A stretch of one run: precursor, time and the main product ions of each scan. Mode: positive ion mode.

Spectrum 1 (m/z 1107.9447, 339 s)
(159.0298,3%)  (163.0592,7%)  (203.1800,4%)  (219.1745,4%)  (223.0614,4%)  (237.1838,3%)  (241.0694,3%)  (245.1883,3%)
(259.0805,5%)  (295.1037,11%)  (321.0824,6%)  (339.0924,9%)  (381.3133,7%)  (399.3255,3%)  (409.3472,4%)  (421.3449,63%)
(422.3488,17%)  (423.3582,6%)  (439.3561,100%)  (440.3580,34%)  (441.3620,5%)  (455.3500,3%)  (457.3659,41%)  (458.3687,15%)
(535.3745,4%)  (553.3865,7%)  (571.3966,9%)  (572.4008,3%)  (589.4078,5%)  (597.3793,10%)  (598.3799,6%)  (615.3857,15%)
(616.3882,6%)  (617.3973,3%)  (633.3962,5%)  (634.3958,4%)

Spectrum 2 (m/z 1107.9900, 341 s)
(177.0372,5%)  (245.1914,6%)  (259.0796,9%)  (295.1034,10%)  (321.0786,5%)  (339.0909,10%)  (381.3143,6%)  (409.3455,8%)
(421.3450,58%)  (422.3500,19%)  (423.3560,8%)  (424.3634,5%)  (437.3371,6%)  (439.3564,100%)  (440.3586,31%)  (441.3622,13%)
(457.3656,33%)  (458.3712,17%)  (459.3693,5%)  (499.9308,5%)  (507.2269,7%)  (508.5873,5%)  (553.3896,6%)  (554.3901,5%)
(561.2867,5%)  (571.3974,14%)  (597.3794,10%)  (598.3792,6%)  (615.3856,13%)  (633.3978,6%)  (753.1077,5%)  (754.3616,5%)
(762.7020,5%)  (763.3666,5%)  (826.7174,6%)  (975.5157,6%)

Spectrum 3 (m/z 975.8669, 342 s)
(163.0610,11%)  (177.0392,6%)  (189.1639,4%)  (195.1749,4%)  (217.1958,3%)  (219.1761,6%)  (233.1907,3%)  (245.1907,3%)
(263.2007,8%)  (273.0979,4%)  (277.2169,4%)  (321.0791,4%)  (321.1547,11%)  (323.1328,8%)  (331.2620,4%)  (339.0905,10%)
(340.0961,4%)  (341.1446,7%)  (381.3152,8%)  (382.3196,6%)  (399.3250,9%)  (403.3336,3%)  (409.3470,3%)  (421.3454,26%)
(422.3476,6%)  (423.3504,3%)  (427.3530,4%)  (439.3561,73%)  (440.3600,28%)  (457.3667,100%)  (458.3696,35%)  (459.3729,7%)
(597.3741,8%)  (615.3886,16%)  (616.3889,5%)  (633.3970,9%)

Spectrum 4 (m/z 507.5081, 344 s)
(217.1335,82%)  (218.1370,11%)  (245.1281,100%)  (246.1310,16%)  (263.1383,36%)  (264.1421,9%)  (360.1909,26%)  (361.1930,10%)
(377.6829,6%)  (392.1960,28%)  (393.1982,9%)  (456.2467,6%)

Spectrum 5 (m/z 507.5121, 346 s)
(217.1332,83%)  (218.1364,16%)  (219.1384,2%)  (245.1287,100%)  (246.1313,21%)  (247.1335,2%)  (263.1390,43%)  (264.1415,7%)
(360.1902,27%)  (361.1949,8%)  (392.1964,24%)  (393.2000,7%)  (410.2043,3%)  (411.2060,2%)  (489.2461,3%)  (490.2393,2%)
(501.5427,3%)  (501.8814,4%)  (502.2175,2%)  (502.5448,4%)

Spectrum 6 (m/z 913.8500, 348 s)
(256.1283,9%)  (276.1361,5%)  (327.2024,7%)  (329.1818,6%)  (355.1969,29%)  (356.1992,5%)  (426.2336,26%)  (427.2404,5%)
(432.2192,4%)  (454.2645,5%)  (468.2788,5%)  (482.2955,4%)  (501.5478,9%)  (501.8856,10%)  (507.2589,10%)  (525.3019,6%)
(539.3167,22%)  (540.3174,6%)  (607.3377,5%)  (610.3572,7%)  (610.3902,4%)  (630.3231,100%)  (631.3270,36%)  (632.3264,7%)
(638.3849,42%)  (639.3871,11%)  (641.3339,6%)  (678.1542,8%)  (678.3493,5%)  (681.4247,4%)  (709.4232,20%)  (710.4268,10%)
(711.4300,5%)  (729.3873,14%)  (730.3956,7%)  (895.4955,7%)

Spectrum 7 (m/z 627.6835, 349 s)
(185.1278,6%)  (187.1444,8%)  (197.1281,7%)  (215.1392,29%)  (216.1423,3%)  (217.1453,3%)  (229.1541,10%)  (241.1538,3%)
(265.1918,3%)  (283.2054,3%)  (284.1953,4%)  (286.1753,24%)  (287.1808,5%)  (298.2127,7%)  (310.2119,45%)  (311.2159,14%)
(312.2156,3%)  (328.2217,32%)  (329.2239,7%)  (371.2650,21%)  (372.2669,5%)  (381.2466,11%)  (382.2498,5%)  (399.2585,100%)
(400.2621,20%)  (401.2657,4%)  (484.3466,8%)  (485.3511,3%)  (494.3344,6%)  (512.3434,22%)  (513.3445,4%)

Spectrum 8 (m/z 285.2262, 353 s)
(168.0567,1%)  (186.0672,1%)  (196.0518,2%)  (197.0604,9%)  (198.0658,1%)  (213.0555,3%)  (214.0617,5%)  (224.0456,2%)
(225.0543,18%)  (226.0601,5%)  (229.0856,16%)  (230.0899,2%)  (239.0701,1%)  (241.0494,2%)  (242.0573,37%)  (243.0608,4%)
(252.0430,2%)  (253.0496,3%)  (254.0556,2%)  (255.0628,2%)  (257.0814,4%)  (269.0435,2%)  (270.0522,100%)  (271.0549,14%)
(272.0591,1%)

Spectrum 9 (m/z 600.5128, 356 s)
(213.1237,100%)  (214.1264,26%)  (262.1193,8%)  (263.1028,5%)  (265.1491,6%)  (272.1243,5%)  (302.0959,9%)  (340.1500,5%)
(391.1626,11%)  (401.1617,5%)  (416.1381,18%)  (417.1467,6%)  (431.1529,5%)  (448.1831,5%)  (470.1862,5%)  (514.2533,6%)
(529.1730,6%)  (546.1828,9%)  (563.2071,5%)

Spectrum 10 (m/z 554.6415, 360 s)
(185.1655,9%)  (199.1809,28%)  (200.1851,7%)  (213.1233,8%)  (213.1598,14%)  (227.1148,6%)  (227.1752,100%)  (228.1788,16%)
(229.1542,46%)  (229.1815,6%)  (230.1570,6%)  (243.1346,11%)  (281.2237,6%)  (326.2427,83%)  (327.2455,22%)  (328.2208,5%)
(342.2387,8%)  (411.3296,8%)  (412.3372,5%)  (439.3254,12%)

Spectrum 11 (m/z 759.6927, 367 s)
(170.1181,15%)  (185.0946,12%)  (198.1110,26%)  (212.1037,44%)  (212.1391,14%)  (230.1130,47%)  (243.9917,20%)  (245.9873,13%)
(309.1460,20%)  (387.1506,15%)  (409.2047,18%)  (425.2857,45%)  (426.2542,16%)  (426.2878,14%)  (427.2170,23%)  (537.3011,16%)
(537.7171,13%)  (538.2859,18%)  (555.3138,56%)  (556.3182,20%)  (621.3227,17%)  (638.3484,27%)  (648.1438,16%)  (740.8163,21%)
(741.3118,31%)  (741.8105,19%)  (742.3123,38%)  (742.8130,23%)  (748.2036,13%)  (749.8199,63%)  (750.3199,75%)  (750.8192,100%)
(751.3193,69%)  (751.4316,15%)  (751.8180,39%)  (752.3157,17%)

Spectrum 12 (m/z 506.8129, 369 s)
(169.1353,34%)  (189.0869,49%)  (197.1292,35%)  (198.1128,44%)  (212.1022,71%)  (212.1397,66%)  (214.1536,34%)  (215.9969,84%)
(217.0820,100%)  (217.9945,85%)  (219.9917,33%)  (222.1236,25%)  (229.0804,40%)  (230.1133,48%)  (243.9933,47%)  (245.9899,42%)
(247.0924,26%)  (262.0015,27%)  (280.1635,24%)  (281.1493,32%)  (283.9881,27%)  (286.1032,71%)  (301.0131,36%)  (312.1169,33%)
(316.1620,29%)  (317.1452,61%)  (325.2238,26%)  (330.1291,46%)  (348.1379,24%)  (387.1506,26%)  (398.2366,40%)  (410.2066,25%)
(425.2856,83%)  (426.2874,26%)  (427.2285,30%)  (445.2399,70%)

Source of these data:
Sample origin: Sorangium cellulosum
Acquired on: maXis 4G
Method: auto-MS2
Extract: culture extract
Strain: So ce38
Medium: A medium
Dataset: Sorangium cellulosum So ce38 and So ceGT47, various media, auto-MS2 and SPL-MS2
Tags: myxobacteria, Sorangium cellulosum, SPL-MS2
